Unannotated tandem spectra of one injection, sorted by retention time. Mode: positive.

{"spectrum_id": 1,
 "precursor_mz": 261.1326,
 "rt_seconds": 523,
 "productMz": [167.0760, 239.8719, 261.1309],
 "abundance": [1273, 1234, 10000]}

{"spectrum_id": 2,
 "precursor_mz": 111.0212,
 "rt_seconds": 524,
 "productMz": [110.0189, 110.0781, 110.0968, 111.0640, 111.0932],
 "abundance": [2969, 6772, 2219, 5791, 10000]}

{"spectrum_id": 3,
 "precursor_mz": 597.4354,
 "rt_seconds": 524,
 "productMz": [117.0906, 137.1383, 228.2072, 232.2170, 268.2704, 284.8159, 297.2430, 317.2064, 341.2853, 341.3280, 385.3329, 407.7809, 421.7928, 458.3393, 481.2610, 523.3087, 543.4858, 557.3956, 577.4591, 578.5097, 595.4688, 597.4343],
 "abundance": [548, 764, 440, 649, 404, 317, 469, 771, 469, 584, 469, 382, 396, 526, 310, 483, 735, 555, 296, 425, 512, 10000]}

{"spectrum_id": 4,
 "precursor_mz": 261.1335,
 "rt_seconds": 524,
 "productMz": [82.9288, 122.0697, 183.0903, 203.0658, 219.1217, 243.0748, 261.1314],
 "abundance": [306, 1610, 1127, 1353, 982, 918, 10000]}

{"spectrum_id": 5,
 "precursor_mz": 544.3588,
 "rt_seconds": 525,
 "productMz": [140.0775, 175.1734, 206.8768, 227.1992, 233.1969, 283.1774, 323.0758, 330.1949, 331.3366, 338.7611, 343.7725, 387.2239, 423.2535, 482.7665, 483.3496, 541.8804, 544.3581],
 "abundance": [1514, 1274, 850, 2483, 159, 1049, 996, 1394, 770, 1195, 1063, 810, 930, 876, 757, 1022, 10000]}

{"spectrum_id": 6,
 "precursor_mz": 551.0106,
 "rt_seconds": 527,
 "productMz": [115.9675, 123.0554, 136.9763, 217.0243, 229.9210, 238.1528, 250.9148, 266.9306, 267.1894, 281.2905, 282.2783, 292.9665, 298.2809, 322.9477, 362.9188, 393.3560, 423.2607, 452.9628, 504.3665, 528.4832, 541.0134, 548.5260],
 "abundance": [6089, 4565, 8115, 6016, 6738, 6304, 5796, 6738, 5288, 4204, 6377, 4709, 5942, 6523, 5288, 7534, 5435, 4204, 5288, 8262, 10000, 4348]}

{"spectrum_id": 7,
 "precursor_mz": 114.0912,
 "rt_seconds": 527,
 "productMz": [113.1197, 114.0920, 114.2123],
 "abundance": [1196, 10000, 195]}

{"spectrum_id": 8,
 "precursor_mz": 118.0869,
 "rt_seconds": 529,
 "productMz": [118.0904],
 "abundance": [10000]}

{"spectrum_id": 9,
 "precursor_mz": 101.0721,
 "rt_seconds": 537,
 "productMz": [101.0717, 101.2990],
 "abundance": [10000, 309]}

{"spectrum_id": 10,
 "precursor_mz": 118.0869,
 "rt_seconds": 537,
 "productMz": [117.9596, 118.0878, 118.1227],
 "abundance": [1268, 10000, 312]}

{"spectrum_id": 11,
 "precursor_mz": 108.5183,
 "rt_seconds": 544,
 "productMz": [108.5194],
 "abundance": [10000]}

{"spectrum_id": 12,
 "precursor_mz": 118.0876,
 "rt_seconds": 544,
 "productMz": [117.0664, 118.0871, 118.1218],
 "abundance": [1073, 10000, 1479]}

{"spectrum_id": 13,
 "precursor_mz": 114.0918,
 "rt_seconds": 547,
 "productMz": [114.0299, 114.0912, 114.1114, 114.1636],
 "abundance": [1261, 10000, 1503, 380]}

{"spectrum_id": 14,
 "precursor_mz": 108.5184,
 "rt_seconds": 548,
 "productMz": [107.9696, 108.0558],
 "abundance": [661, 10000]}

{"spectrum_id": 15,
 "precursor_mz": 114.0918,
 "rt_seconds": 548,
 "productMz": [114.0265, 114.0658, 114.0910],
 "abundance": [1600, 2169, 10000]}

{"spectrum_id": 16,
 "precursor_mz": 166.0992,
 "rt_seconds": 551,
 "productMz": [123.0708, 124.0920, 125.0847, 138.1000],
 "abundance": [5414, 10000, 7081, 6001]}

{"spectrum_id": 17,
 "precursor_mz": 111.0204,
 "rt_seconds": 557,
 "productMz": [92.9405],
 "abundance": [10000]}

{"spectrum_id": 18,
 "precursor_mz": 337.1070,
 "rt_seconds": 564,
 "productMz": [170.0479, 219.0951, 319.2899, 321.2076, 335.1766, 335.3834, 337.1037],
 "abundance": [2771, 2905, 3379, 3142, 4324, 1081, 10000]}

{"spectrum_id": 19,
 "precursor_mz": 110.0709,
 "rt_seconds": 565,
 "productMz": [106.0126, 110.0712],
 "abundance": [2537, 10000]}

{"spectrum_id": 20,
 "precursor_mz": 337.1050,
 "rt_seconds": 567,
 "productMz": [115.0757, 164.1120, 190.9056, 198.0583, 239.1497, 287.7930, 335.1726, 337.1051],
 "abundance": [1113, 1332, 1975, 956, 1238, 360, 1207, 10000]}

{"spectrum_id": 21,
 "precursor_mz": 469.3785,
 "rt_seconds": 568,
 "productMz": [194.1204, 196.8991, 272.9900, 284.9018, 287.1740, 288.1846, 304.0360, 304.2224, 311.9286, 408.9800, 453.0095, 467.3826, 469.3793],
 "abundance": [453, 814, 733, 933, 1187, 894, 307, 480, 814, 707, 853, 1346, 10000]}

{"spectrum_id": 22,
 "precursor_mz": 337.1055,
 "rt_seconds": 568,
 "productMz": [103.0579, 128.0731, 190.9038, 308.2350, 319.2819, 332.8684, 335.2500, 337.1085],
 "abundance": [2303, 1487, 2595, 991, 641, 1661, 4695, 10000]}

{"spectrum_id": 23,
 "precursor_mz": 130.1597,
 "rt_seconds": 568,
 "productMz": [129.9602, 130.1599],
 "abundance": [1326, 10000]}

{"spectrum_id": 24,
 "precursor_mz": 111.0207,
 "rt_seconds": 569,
 "productMz": [108.9981],
 "abundance": [10000]}

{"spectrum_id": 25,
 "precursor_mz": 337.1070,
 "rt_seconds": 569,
 "productMz": [226.0210, 231.2146, 335.2182, 337.1077],
 "abundance": [1699, 1482, 1581, 10000]}

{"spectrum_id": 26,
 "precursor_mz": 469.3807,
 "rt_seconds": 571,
 "productMz": [132.9825, 133.0852, 158.9658, 254.9962, 301.0942, 308.9040, 452.4695, 466.9739, 467.1952, 469.3778],
 "abundance": [1218, 1393, 1962, 1028, 490, 1124, 839, 1409, 1693, 10000]}

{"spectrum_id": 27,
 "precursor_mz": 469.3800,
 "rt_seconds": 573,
 "productMz": [80.9480, 136.1074, 158.9602, 245.1179, 255.0466, 268.0322, 269.0891, 286.7047, 287.1903, 312.3072, 376.9405, 386.3596, 398.8539, 423.9551, 433.4281, 469.3806],
 "abundance": [1826, 2942, 3003, 2291, 2632, 1919, 433, 1207, 2013, 2786, 3096, 557, 1455, 1332, 2693, 10000]}

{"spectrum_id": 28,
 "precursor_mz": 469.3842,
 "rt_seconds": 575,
 "productMz": [104.9693, 162.0155, 287.1710, 288.1775, 304.0970, 389.2890, 403.4840, 420.7846, 425.1550, 430.9609, 452.3430, 452.4695, 454.3393, 467.5700],
 "abundance": [7239, 3135, 10000, 6271, 5372, 4255, 2537, 2986, 5151, 3807, 2463, 5523, 2837, 3209]}

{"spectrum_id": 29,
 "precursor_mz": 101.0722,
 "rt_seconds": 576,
 "productMz": [101.0728, 101.0887],
 "abundance": [10000, 5273]}

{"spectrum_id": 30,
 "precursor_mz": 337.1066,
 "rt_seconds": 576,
 "productMz": [89.9132, 150.0718, 222.9826, 288.8817, 296.9927, 335.1840, 335.2488, 337.1048],
 "abundance": [948, 2925, 3440, 2529, 2451, 3359, 3992, 10000]}

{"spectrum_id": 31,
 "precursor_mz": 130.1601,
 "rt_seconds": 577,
 "productMz": [97.9508, 130.1586],
 "abundance": [291, 10000]}

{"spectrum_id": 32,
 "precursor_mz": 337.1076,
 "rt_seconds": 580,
 "productMz": [95.0843, 107.0710, 158.9673, 165.1309, 204.1364, 278.1839, 319.2827, 321.3234, 335.1883, 337.1043],
 "abundance": [2333, 1930, 1501, 1743, 1876, 2172, 1207, 1716, 1609, 10000]}

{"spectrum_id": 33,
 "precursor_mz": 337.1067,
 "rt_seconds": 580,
 "productMz": [155.0137, 206.8693, 264.0158, 269.0713, 270.9796, 296.3289, 303.2540, 335.1669, 337.1097],
 "abundance": [1201, 1320, 812, 1015, 1201, 1066, 1032, 2385, 10000]}

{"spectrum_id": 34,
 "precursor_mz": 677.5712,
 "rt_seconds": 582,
 "productMz": [117.0899, 174.1583, 203.0254, 231.1991, 265.2677, 283.1067, 313.2063, 332.2226, 383.1510, 399.2714, 439.1991, 495.2809, 569.3794, 607.4182, 632.2993, 632.4020, 635.0605, 657.2492, 663.4589, 664.4652, 672.9727, 677.5667],
 "abundance": [714, 679, 652, 776, 829, 688, 767, 679, 1208, 600, 1252, 1323, 759, 1138, 811, 679, 917, 652, 4321, 1428, 732, 10000]}

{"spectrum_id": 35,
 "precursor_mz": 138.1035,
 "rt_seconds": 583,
 "productMz": [137.1063, 138.1011],
 "abundance": [2225, 10000]}

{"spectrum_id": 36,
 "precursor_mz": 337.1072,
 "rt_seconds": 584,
 "productMz": [190.8949, 200.9712, 271.1249, 308.2338, 335.1332, 335.1664, 335.2268, 337.1044],
 "abundance": [713, 2062, 775, 1209, 806, 1101, 1488, 10000]}

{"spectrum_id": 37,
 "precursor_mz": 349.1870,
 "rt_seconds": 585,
 "productMz": [180.8712, 195.1360, 304.9120, 309.2081, 329.7473, 333.3077, 349.1847],
 "abundance": [1159, 894, 596, 1109, 315, 2252, 10000]}

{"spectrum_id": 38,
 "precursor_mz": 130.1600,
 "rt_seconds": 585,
 "productMz": [129.1006, 130.1589],
 "abundance": [2651, 10000]}

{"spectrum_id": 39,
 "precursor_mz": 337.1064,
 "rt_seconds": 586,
 "productMz": [101.0608, 115.9656, 168.0618, 200.9579, 220.1337, 319.2870, 335.1618, 335.2195, 337.1098],
 "abundance": [344, 2148, 1891, 2206, 2178, 1633, 4011, 1146, 10000]}

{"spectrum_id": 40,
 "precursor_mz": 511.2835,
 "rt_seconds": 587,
 "productMz": [142.9388, 142.9692, 144.9655, 160.9451, 258.9856, 281.2885, 291.9796, 299.1521, 305.0143, 318.8003, 329.0393, 337.1349, 379.2020, 384.9616, 481.4347, 482.7553, 497.1205, 497.3578, 508.5495, 509.4417, 509.5336, 511.2876],
 "abundance": [10000, 1020, 1420, 2839, 660, 2040, 1020, 1639, 1560, 760, 800, 1700, 1020, 2240, 680, 940, 1000, 720, 820, 840, 2240, 2220]}

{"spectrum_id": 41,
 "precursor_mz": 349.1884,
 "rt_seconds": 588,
 "productMz": [190.9000, 190.9695, 222.9823, 282.8152, 305.1546, 307.9797, 316.1675, 347.1890, 349.1849],
 "abundance": [799, 742, 742, 731, 562, 484, 889, 945, 10000]}

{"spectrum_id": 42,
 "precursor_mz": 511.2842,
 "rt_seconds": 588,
 "productMz": [117.9559, 142.9381, 160.9487, 178.9582, 282.2873, 299.3083, 308.9683, 344.9861, 360.9383, 375.1762, 383.9468, 440.1725, 442.8892, 466.8243, 476.9187, 492.9660, 496.9669, 509.2091, 509.3134, 509.3837, 509.5212, 511.2822],
 "abundance": [349, 10000, 2261, 196, 398, 686, 404, 398, 349, 404, 282, 356, 447, 576, 196, 423, 343, 178, 521, 380, 165, 5220]}

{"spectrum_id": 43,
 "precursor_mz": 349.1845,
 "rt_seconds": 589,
 "productMz": [189.0076, 207.1409, 347.1717, 347.1992, 349.1838],
 "abundance": [1179, 1393, 1161, 1536, 10000]}

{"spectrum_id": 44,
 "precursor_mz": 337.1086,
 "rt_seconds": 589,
 "productMz": [162.9070, 163.1564, 319.2934, 335.1598, 335.2181, 337.1068],
 "abundance": [707, 1169, 1293, 1277, 769, 10000]}

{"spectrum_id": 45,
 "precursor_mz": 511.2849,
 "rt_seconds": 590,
 "productMz": [82.9858, 133.1047, 142.9374, 143.9388, 144.9475, 160.9508, 162.9550, 178.9633, 208.8924, 344.9447, 345.2156, 444.0754, 465.7811, 468.9986, 487.9719, 511.2840],
 "abundance": [445, 403, 10000, 527, 284, 2146, 336, 258, 378, 465, 129, 346, 300, 409, 320, 3955]}

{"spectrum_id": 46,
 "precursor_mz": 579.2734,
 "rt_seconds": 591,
 "productMz": [82.9435, 101.0673, 142.9382, 164.9203, 164.9670, 198.0301, 210.9176, 244.8513, 284.8500, 311.2599, 370.3488, 398.8365, 406.0056, 432.4764, 434.3787, 467.0272, 497.2581, 511.2802, 529.2896, 547.4668, 576.5392, 577.5021],
 "abundance": [1044, 903, 827, 10000, 533, 631, 1197, 1110, 969, 587, 947, 555, 522, 490, 653, 914, 555, 1055, 479, 598, 674, 1034]}

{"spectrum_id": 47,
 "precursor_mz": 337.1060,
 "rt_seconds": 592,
 "productMz": [182.0261, 216.8993, 330.9707, 334.9673, 335.2398, 337.1065],
 "abundance": [1766, 2482, 859, 1217, 1384, 10000]}

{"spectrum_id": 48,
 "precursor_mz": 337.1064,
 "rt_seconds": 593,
 "productMz": [202.9937, 212.1870, 254.1141, 268.9727, 335.2038, 335.2293, 337.1018],
 "abundance": [1500, 1654, 2058, 1192, 519, 923, 10000]}

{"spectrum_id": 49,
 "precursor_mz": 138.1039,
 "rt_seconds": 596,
 "productMz": [119.9566, 138.1026],
 "abundance": [3305, 10000]}

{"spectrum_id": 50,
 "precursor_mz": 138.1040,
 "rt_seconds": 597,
 "productMz": [121.0743, 138.1029],
 "abundance": [86, 10000]}

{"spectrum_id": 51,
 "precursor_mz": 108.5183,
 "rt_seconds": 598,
 "productMz": [74.9349, 79.0191, 87.0050, 88.0240, 89.9541, 96.0106, 97.0098, 97.0307, 98.0114, 98.8753, 99.0152, 100.0098, 100.0238, 101.0142, 102.9811, 105.0136],
 "abundance": [1482, 2279, 5776, 4446, 4204, 1704, 6528, 4536, 10000, 1814, 2832, 4314, 1925, 3784, 1814, 2810]}

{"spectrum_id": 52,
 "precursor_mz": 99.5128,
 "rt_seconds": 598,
 "productMz": [74.9386, 78.9305, 78.9970, 79.0188, 83.0829, 87.0066, 88.0037, 88.0227, 88.0606, 89.0016, 97.0094, 97.0286, 98.0094],
 "abundance": [878, 696, 979, 5044, 959, 1322, 2311, 10000, 1090, 1947, 4177, 3420, 2705]}

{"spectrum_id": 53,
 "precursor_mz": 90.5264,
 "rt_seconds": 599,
 "productMz": [79.0172, 88.0233, 88.1229, 89.0259],
 "abundance": [4185, 10000, 178, 992]}

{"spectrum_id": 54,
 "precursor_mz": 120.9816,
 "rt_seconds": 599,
 "productMz": [79.0188, 84.0151, 84.9596, 84.9830, 98.0078, 100.0126, 102.0158, 102.9690, 102.9947, 103.9743, 109.0418, 112.9645, 116.9568, 117.9738, 118.0545, 120.9804],
 "abundance": [224, 187, 10000, 294, 147, 250, 240, 2937, 163, 209, 270, 129, 173, 244, 236, 3318]}

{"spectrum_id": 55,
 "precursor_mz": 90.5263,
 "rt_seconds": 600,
 "productMz": [79.0197, 88.0242, 88.0593],
 "abundance": [8799, 10000, 1704]}

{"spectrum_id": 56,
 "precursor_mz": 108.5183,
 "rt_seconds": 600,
 "productMz": [77.9995, 79.0003, 87.0032, 87.0535, 88.0356, 89.9392, 90.9470, 95.0122, 98.0129, 99.0115, 100.0278, 101.9763, 103.9899, 106.0325],
 "abundance": [3291, 2778, 10000, 782, 659, 1440, 2715, 2654, 3044, 1873, 2715, 782, 659, 2612]}

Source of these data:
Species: Homo sapiens
Instrument: maXis
Extract: ethanol-water 1:1
Clinical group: healthy
Method: C18 reverse phase, ESI positive, maXis
Material: facial skin swab
Study: Shiseido skin samples
Repository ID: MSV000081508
